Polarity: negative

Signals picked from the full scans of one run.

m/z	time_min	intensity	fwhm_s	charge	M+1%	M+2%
347.018	10.04	6.5e4	12	-	-	-
453.016	10.04	6.4e4	33	-	-	-
448.104	10.04	5.6e4	10	-	-	-
234.026	10.04	5.3e4	7	-	-	-
101.061	10.04	5.2e4	52	-	-	-
526.108	10.04	4.9e4	4	-	-	-
356.029	10.04	4.8e4	12	-	-	-
462.079	10.04	4.8e4	20	-	-	-
404.029	10.04	4.6e4	13	-	-	-
378.037	10.04	4.2e4	12	-	-	-
485.052	10.04	4.0e4	6	-	-	-
371.020	10.06	1.7e5	11	-	-	-
439.054	10.06	6.6e4	12	-	-	-
495.080	10.06	1.8e5	12	1	21	-
385.016	10.06	1.2e5	15	1	38	-
406.044	10.06	8.4e4	20	-	-	-
97.030	10.06	5.3e4	10	-	-	-
170.995	10.06	5.0e4	12	-	-	-
505.064	10.06	4.6e4	12	-	-	-
448.996	10.06	4.1e4	13	-	-	-
290.100	10.06	4.0e4	7	-	-	-
598.038	10.09	1.7e5	12	1	24	37
192.989	10.09	1.0e5	15	-	-	-
146.025	10.09	6.1e4	10	-	-	-
126.020	10.09	6.0e4	12	-	-	-
230.987	10.09	5.8e4	13	-	-	-
487.100	10.09	5.0e4	12	-	-	-
557.032	10.09	4.7e4	12	-	-	-
128.007	10.09	4.6e4	9	-	-	-
319.032	10.11	5.1e4	12	-	-	-
175.089	10.11	3.1e5	7	-	-	-
376.057	10.11	1.9e5	21	-	-	-
346.057	10.11	1.3e5	13	-	-	-
249.062	10.11	1.3e5	6	-	-	-
389.034	10.11	1.1e5	46	-	-	-
259.023	10.11	1.0e5	9	-	-	-
100.012	10.11	8.7e4	48	-	-	-
154.015	10.11	8.5e4	45	-	-	-
447.992	10.11	6.2e4	12	-	-	-
248.078	10.11	5.2e4	12	-	-	-
